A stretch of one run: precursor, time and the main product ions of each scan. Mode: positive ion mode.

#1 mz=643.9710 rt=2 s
[291.9197,784]
[339.9667,685]
[363.0105,656]
[399.8078,999]
[415.1159,852]
[451.8047,656]
[518.0162,676]
[563.2477,852]

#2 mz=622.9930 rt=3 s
[289.9432,67]
[331.9551,103]
[351.9604,84]
[393.9704,231]
[395.9675,53]
[413.9780,138]
[415.9760,138]
[455.9863,151]
[457.9868,53]
[475.9942,207]
[477.9888,392]
[540.0064,999]
[541.0087,113]
[558.0175,335]

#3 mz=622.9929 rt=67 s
[289.9438,59]
[331.9543,105]
[351.9595,71]
[393.9712,216]
[413.9771,150]
[415.9712,134]
[455.9867,153]
[457.9818,77]
[475.9928,213]
[477.9896,374]
[478.9844,59]
[540.0061,999]
[541.0082,113]
[558.0153,319]

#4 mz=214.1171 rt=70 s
[98.0603,403]
[113.0367,72]
[125.0727,80]
[127.0872,823]
[128.0991,88]
[148.9482,80]
[155.0836,999]
[156.0821,89]
[166.9454,89]
[176.9318,85]
[184.9573,231]
[197.1056,92]
[202.9706,144]
[203.9349,156]

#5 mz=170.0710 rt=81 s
[98.0832,36]
[106.0665,81]
[123.0697,46]
[123.1161,61]
[124.0770,163]
[134.0611,999]
[134.9423,51]
[135.0643,123]
[152.0667,135]
[153.0058,56]

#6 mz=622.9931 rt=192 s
[331.9525,105]
[351.9597,62]
[353.9555,59]
[393.9711,221]
[413.9770,155]
[415.9727,162]
[455.9881,191]
[457.9856,89]
[475.9944,208]
[477.9885,423]
[478.9857,60]
[540.0065,999]
[541.0096,126]
[558.0162,342]

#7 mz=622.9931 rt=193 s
[331.9537,132]
[351.9608,70]
[353.9572,53]
[393.9709,230]
[413.9758,120]
[415.9732,160]
[455.9893,177]
[457.9836,60]
[475.9929,201]
[477.9886,361]
[478.9872,52]
[540.0059,999]
[541.0092,122]
[558.0157,356]

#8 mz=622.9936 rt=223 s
[289.9445,51]
[331.9550,74]
[333.9499,46]
[351.9611,80]
[393.9705,162]
[413.9784,131]
[415.9720,122]
[455.9878,150]
[457.9826,69]
[475.9940,179]
[477.9890,353]
[540.0060,999]
[541.0084,109]
[558.0178,299]

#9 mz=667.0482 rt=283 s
[369.8347,45]
[455.9836,65]
[540.0068,118]
[558.0076,30]
[622.0287,999]
[623.0368,124]

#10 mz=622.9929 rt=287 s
[287.9471,52]
[289.9451,74]
[331.9535,121]
[351.9596,93]
[393.9722,217]
[413.9778,180]
[415.9706,139]
[455.9874,223]
[457.9827,65]
[475.9944,221]
[477.9897,341]
[540.0063,999]
[541.0088,136]
[558.0157,355]

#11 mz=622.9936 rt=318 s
[287.9467,61]
[289.9419,62]
[331.9541,127]
[351.9591,73]
[393.9701,224]
[413.9768,157]
[415.9737,167]
[455.9869,206]
[457.9839,84]
[475.9968,215]
[477.9891,416]
[540.0050,999]
[541.0074,122]
[558.0177,328]

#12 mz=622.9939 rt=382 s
[331.9542,122]
[351.9623,83]
[353.9567,46]
[393.9708,229]
[413.9754,166]
[415.9728,136]
[455.9884,203]
[457.9838,55]
[475.9939,225]
[477.9904,375]
[478.9925,56]
[540.0062,999]
[541.0091,111]
[558.0175,330]

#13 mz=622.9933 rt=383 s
[289.9435,64]
[329.9593,57]
[331.9534,116]
[351.9612,99]
[393.9710,220]
[413.9764,150]
[415.9722,116]
[455.9866,186]
[457.9795,55]
[475.9942,197]
[477.9893,409]
[540.0067,999]
[541.0062,136]
[558.0165,316]

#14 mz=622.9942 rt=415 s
[289.9450,64]
[331.9554,106]
[351.9619,93]
[373.9635,49]
[393.9702,214]
[413.9785,149]
[415.9724,126]
[455.9875,181]
[457.9829,61]
[475.9944,203]
[477.9899,394]
[540.0062,999]
[541.0079,117]
[558.0161,373]

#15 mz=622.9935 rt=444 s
[289.9430,74]
[331.9535,137]
[351.9602,107]
[353.9544,56]
[393.9707,260]
[413.9780,152]
[415.9732,161]
[455.9869,216]
[457.9821,64]
[475.9939,257]
[477.9893,445]
[540.0059,999]
[541.0092,111]
[558.0151,337]

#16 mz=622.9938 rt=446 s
[289.9435,79]
[329.9600,54]
[331.9542,132]
[351.9604,84]
[393.9716,229]
[413.9778,148]
[415.9726,158]
[455.9874,223]
[457.9824,61]
[475.9933,235]
[477.9897,383]
[540.0062,999]
[541.0076,130]
[558.0170,352]

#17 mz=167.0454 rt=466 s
[103.9476,95]
[115.0047,166]
[116.0011,121]
[120.0775,154]
[133.0125,719]
[134.0147,146]
[149.0450,140]
[150.0436,97]
[151.0246,999]
[152.0249,192]
[153.0218,162]

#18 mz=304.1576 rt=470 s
[98.0631,109]
[120.0814,149]
[125.0697,61]
[172.1134,128]
[175.0883,110]
[200.1066,196]
[201.1110,46]
[209.1277,145]
[216.1468,43]
[217.1340,493]
[240.1751,44]
[245.1279,999]
[246.1294,113]
[287.1504,84]

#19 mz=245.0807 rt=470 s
[125.0722,184]
[153.1025,85]
[181.0974,999]
[182.1017,138]
[183.1039,34]
[227.0329,55]

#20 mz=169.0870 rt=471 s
[96.0858,330]
[98.0604,411]
[115.0039,169]
[116.0034,121]
[117.0705,185]
[124.0753,174]
[131.9617,140]
[133.0150,520]
[134.0150,139]
[145.0725,123]
[151.0241,999]
[152.0082,180]
[153.0258,243]
[167.0521,123]

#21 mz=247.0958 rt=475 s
[101.0720,117]
[110.0614,68]
[127.0841,152]
[138.0970,107]
[139.0926,95]
[141.0637,56]
[148.0558,64]
[155.1188,295]
[181.0992,318]
[183.1128,999]
[184.1226,181]
[190.0829,58]
[200.9691,58]
[229.0266,67]

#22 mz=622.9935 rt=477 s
[269.9373,57]
[289.9438,70]
[331.9522,127]
[351.9609,89]
[393.9710,197]
[413.9774,146]
[415.9726,180]
[455.9885,177]
[457.9830,76]
[475.9921,220]
[477.9904,356]
[540.0060,999]
[541.0079,136]
[558.0166,373]

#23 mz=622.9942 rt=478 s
[289.9431,76]
[331.9540,124]
[351.9598,90]
[393.9710,234]
[413.9769,129]
[415.9733,133]
[455.9868,180]
[457.9821,75]
[475.9919,252]
[477.9902,310]
[478.9841,54]
[540.0060,999]
[541.0079,120]
[558.0162,302]

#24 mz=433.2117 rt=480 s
[103.1228,196]
[112.0786,128]
[164.1071,199]
[165.0521,100]
[183.0996,135]
[194.1195,112]
[222.1499,303]
[249.1587,125]
[260.0951,124]
[267.1680,124]
[387.1975,999]
[388.1860,714]
[389.1833,171]
[390.1901,105]

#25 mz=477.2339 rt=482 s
[121.1042,54]
[266.1779,63]
[276.1606,113]
[294.1690,262]
[295.1713,169]
[312.1809,115]
[386.2019,89]
[414.1953,88]
[415.2031,57]
[418.1874,101]
[432.2043,999]
[433.2056,346]
[434.2078,72]
[475.2378,79]

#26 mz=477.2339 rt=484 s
[109.0834,111]
[129.1015,93]
[219.1031,123]
[226.1181,113]
[266.1707,168]
[276.1545,149]
[294.1713,542]
[339.2284,91]
[340.2083,96]
[369.1922,93]
[386.1993,113]
[414.2042,181]
[432.2074,999]
[433.2087,258]

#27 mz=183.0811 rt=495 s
[115.0088,81]
[115.0544,999]
[116.9730,170]
[140.0505,88]
[142.0651,603]
[154.0639,87]
[156.0783,115]
[156.0996,76]
[158.9712,70]
[166.0685,100]
[167.0564,76]
[168.0686,790]
[169.0367,89]
[169.0717,143]

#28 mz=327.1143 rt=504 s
[107.0499,361]
[114.0457,248]
[136.0738,999]
[193.1061,102]
[221.0880,288]
[227.1390,150]
[254.1173,179]
[255.1209,98]
[265.0844,264]
[283.0915,322]
[301.1072,360]
[302.1173,151]
[311.0882,95]
[319.1190,464]

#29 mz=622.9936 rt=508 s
[269.9385,66]
[289.9424,83]
[331.9546,107]
[351.9593,104]
[393.9725,203]
[413.9762,144]
[415.9736,174]
[455.9874,173]
[475.9945,222]
[477.9896,356]
[478.9888,53]
[540.0061,999]
[541.0090,127]
[558.0158,335]

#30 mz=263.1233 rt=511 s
[107.0503,805]
[108.0543,67]
[114.0445,101]
[119.0493,282]
[125.0572,93]
[134.0587,95]
[136.0760,999]
[147.0420,136]
[157.0976,135]
[173.0949,141]
[174.0986,87]
[190.1236,838]
[193.0026,67]
[235.1463,93]

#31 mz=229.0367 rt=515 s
[107.0515,189]
[125.0723,206]
[126.0697,50]
[136.1118,43]
[142.0468,42]
[153.1018,60]
[154.1071,42]
[165.9776,38]
[181.0978,999]
[182.1016,52]
[194.9980,60]
[201.9220,45]
[213.0137,42]
[218.0231,39]

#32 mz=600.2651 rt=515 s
[153.1389,208]
[181.1336,415]
[209.1308,647]
[210.1324,96]
[213.1130,43]
[263.1393,999]
[264.1446,163]
[317.0791,71]
[333.0465,41]
[335.0895,130]
[338.1707,239]
[339.1364,66]
[451.1186,50]
[469.1276,51]

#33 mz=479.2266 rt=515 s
[120.0834,101]
[181.0924,234]
[183.1521,102]
[209.0936,256]
[211.1448,175]
[217.1190,228]
[218.1185,96]
[226.1187,347]
[261.1234,999]
[262.1233,195]
[314.1697,599]
[323.1726,251]
[434.1978,102]
[477.2989,130]

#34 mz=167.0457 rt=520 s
[109.0796,147]
[116.9986,103]
[120.0761,102]
[133.0135,406]
[133.9662,91]
[135.0206,138]
[147.9669,150]
[150.9736,112]
[151.0248,999]
[152.0198,194]
[153.0008,214]
[164.9487,84]
[165.1462,89]

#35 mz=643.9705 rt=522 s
[122.0406,849]
[147.0751,574]
[201.1343,633]
[220.0352,744]
[231.2687,555]
[234.0437,561]
[243.1478,751]
[292.9436,646]
[405.9212,640]
[451.1036,640]
[473.6768,568]
[481.1254,659]
[504.9048,594]
[602.0361,999]

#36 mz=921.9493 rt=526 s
[189.1214,412]
[267.0995,561]
[284.0804,438]
[315.0972,443]
[496.8118,422]
[517.0638,463]
[622.0331,520]
[644.0074,999]
[644.1329,505]
[650.3592,458]
[669.0161,515]
[783.4182,489]
[786.5876,427]
[808.9126,484]

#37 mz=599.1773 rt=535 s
[117.1430,30]
[140.0216,36]
[301.0725,443]
[321.1313,999]
[322.1368,241]
[323.0503,154]
[323.1370,105]
[324.0513,42]
[341.1955,46]
[389.0303,40]
[465.0894,32]

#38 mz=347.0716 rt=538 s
[119.0867,47]
[210.1420,40]
[213.1170,40]
[220.0478,66]
[269.0497,40]
[283.0741,368]
[284.0780,66]
[301.0853,344]
[302.0913,116]
[317.0529,70]
[319.0952,999]
[320.0969,129]
[324.0815,43]
[329.0779,82]

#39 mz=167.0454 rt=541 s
[115.0032,173]
[133.0128,682]
[134.0157,184]
[134.9924,134]
[135.0172,253]
[142.0134,98]
[148.9944,97]
[149.0480,253]
[150.9847,111]
[151.0246,999]
[152.0275,182]
[153.0209,409]
[156.9962,257]
[160.0491,130]

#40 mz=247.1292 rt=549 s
[100.0780,45]
[103.0544,73]
[105.0676,41]
[113.0364,124]
[117.0714,37]
[118.0656,94]
[120.0811,999]
[121.0847,148]
[157.0980,63]
[174.1278,828]
[175.1317,105]
[202.1219,126]
[203.1286,59]
[219.1450,66]

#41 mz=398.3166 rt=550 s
[144.0432,999]
[171.1147,327]
[187.0375,312]
[234.9300,320]
[236.0264,695]
[239.0284,383]
[254.0341,561]
[255.0301,320]
[265.9008,438]
[284.1115,331]
[307.1904,409]
[310.1218,375]
[325.0238,312]
[330.9466,360]

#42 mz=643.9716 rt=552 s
[105.0694,559]
[115.0877,594]
[127.0365,624]
[164.9308,672]
[187.1074,648]
[224.1001,565]
[286.1404,660]
[345.0659,612]
[358.9509,725]
[372.9356,666]
[385.1891,565]
[403.0059,630]
[602.0258,999]
[622.4207,553]

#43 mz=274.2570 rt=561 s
[116.9869,155]
[125.0985,132]
[130.0660,125]
[147.1157,178]
[161.0975,120]
[168.0086,112]
[170.0603,127]
[215.0585,152]
[222.0143,120]
[230.2493,208]
[255.2494,112]
[256.2649,999]
[257.2668,324]
[260.9608,143]

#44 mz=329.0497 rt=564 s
[130.0605,76]
[151.0097,123]
[170.0279,130]
[187.0288,141]
[193.0194,187]
[197.0120,100]
[199.0245,82]
[205.0406,125]
[211.0260,293]
[213.0559,97]
[215.0220,146]
[229.0397,999]
[230.0382,81]
[247.0505,190]

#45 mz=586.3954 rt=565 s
[97.0689,100]
[109.1075,115]
[193.1316,136]
[225.0571,125]
[235.1190,999]
[236.1244,152]
[237.1305,343]
[387.0451,105]
[403.1056,102]
[428.8453,110]
[497.2323,99]
[558.0074,154]
[569.4027,190]
[570.4138,276]

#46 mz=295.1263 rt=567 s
[107.0507,35]
[113.0362,136]
[120.0815,999]
[121.0832,92]
[130.0646,85]
[130.0938,31]
[205.1079,42]
[222.1258,234]
[223.1264,74]
[235.1162,34]
[267.1441,39]

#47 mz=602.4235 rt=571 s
[110.0704,56]
[127.0671,57]
[174.9091,56]
[224.1619,100]
[234.1159,79]
[251.1517,999]
[252.1471,116]
[294.7112,60]
[381.0497,74]
[461.3853,99]
[461.4502,56]
[574.4717,75]
[585.4333,216]
[586.4405,62]

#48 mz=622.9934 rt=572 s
[289.9456,74]
[331.9533,106]
[351.9597,64]
[393.9701,197]
[413.9757,130]
[415.9707,93]
[455.9882,154]
[457.9881,55]
[475.9920,219]
[477.9890,389]
[478.9900,53]
[540.0060,999]
[541.0080,105]
[558.0145,296]

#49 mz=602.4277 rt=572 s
[110.0703,74]
[123.1161,61]
[166.0608,50]
[208.1736,46]
[223.0996,47]
[251.1506,999]
[252.1500,110]
[335.2950,51]
[461.3953,58]
[518.3777,59]
[529.4356,50]
[574.4575,45]
[585.4383,426]
[586.4548,55]

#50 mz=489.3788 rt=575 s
[103.1250,48]
[128.0396,59]
[135.0832,68]
[183.0696,51]
[209.0466,51]
[209.1159,82]
[257.0067,50]
[356.1880,60]
[366.2113,49]
[426.3324,69]
[427.3379,56]
[444.3488,999]
[445.3561,203]
[446.3405,71]

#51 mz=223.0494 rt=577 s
[149.0934,429]
[169.0336,513]
[179.0591,382]
[181.1303,612]
[188.0680,371]
[191.0041,622]
[192.9850,413]
[194.9418,439]
[202.9692,377]
[207.0331,941]
[208.0229,450]
[209.0155,999]
[209.0344,748]

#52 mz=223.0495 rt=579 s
[135.0432,523]
[143.0533,498]
[151.1079,364]
[155.9762,420]
[174.9705,401]
[181.0791,293]
[194.0308,423]
[202.0107,312]
[203.1567,342]
[203.8980,390]
[207.0336,999]
[208.0865,334]
[209.0107,405]
[211.0170,323]

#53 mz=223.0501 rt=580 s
[116.0507,225]
[118.0414,252]
[126.9276,279]
[129.0713,398]
[161.0966,336]
[166.9559,246]
[169.0321,271]
[181.0739,975]
[191.0013,414]
[198.0990,403]
[207.0304,999]
[208.0321,384]
[208.0866,422]
[209.0108,541]

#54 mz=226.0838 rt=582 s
[116.0506,101]
[123.1170,63]
[130.0626,74]
[134.0631,73]
[143.0618,222]
[156.0766,81]
[157.0785,150]
[158.0802,58]
[168.0659,70]
[181.0789,612]
[182.0798,112]
[198.1055,407]
[208.0872,999]
[209.0909,230]

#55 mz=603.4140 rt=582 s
[109.1011,200]
[147.0582,193]
[179.1098,238]
[231.1550,211]
[251.1488,999]
[288.1535,241]
[341.1339,218]
[349.1436,198]
[369.9079,291]
[462.3710,204]
[487.1116,191]
[574.9620,204]
[585.4482,213]
[600.5139,443]

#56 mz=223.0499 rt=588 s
[105.0710,184]
[132.9666,246]
[163.0600,202]
[165.0242,272]
[169.0322,178]
[190.0255,190]
[190.9995,345]
[192.9946,180]
[203.0282,159]
[205.0372,287]
[205.1137,208]
[207.0302,716]
[209.0117,999]
[211.0096,266]

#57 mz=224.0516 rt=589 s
[102.9523,175]
[110.0601,148]
[115.0032,161]
[121.1004,131]
[133.0010,151]
[139.9687,173]
[140.9097,150]
[157.0017,114]
[169.0578,133]
[177.1320,165]
[207.0319,276]
[209.0090,999]
[210.0060,218]
[211.0099,122]

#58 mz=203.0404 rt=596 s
[97.0107,68]
[109.0124,74]
[125.0063,73]
[171.0256,68]
[185.0440,560]
[186.0496,999]
[187.0510,182]

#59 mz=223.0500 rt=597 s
[112.9674,251]
[115.0029,249]
[129.0692,221]
[136.9579,259]
[149.0661,246]
[159.0111,186]
[171.0844,214]
[190.9973,957]
[193.0244,221]
[205.1361,234]
[207.0318,999]
[208.0662,276]
[209.0164,591]
[210.0148,751]

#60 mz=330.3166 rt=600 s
[105.0721,560]
[126.0805,495]
[133.1115,400]
[135.1194,465]
[139.0482,560]
[144.0818,535]
[144.0983,435]
[156.0823,520]
[158.1942,415]
[169.1010,424]
[286.3112,424]
[296.1455,505]
[299.0545,595]
[312.3232,999]

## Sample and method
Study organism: Colostethus panamansis
Mass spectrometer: maXis
Study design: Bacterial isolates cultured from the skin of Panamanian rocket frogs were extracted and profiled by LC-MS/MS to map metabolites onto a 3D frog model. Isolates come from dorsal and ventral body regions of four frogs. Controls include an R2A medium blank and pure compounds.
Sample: setting: ventral skin; medium: R2A broth; extract: ethyl acetate
Project: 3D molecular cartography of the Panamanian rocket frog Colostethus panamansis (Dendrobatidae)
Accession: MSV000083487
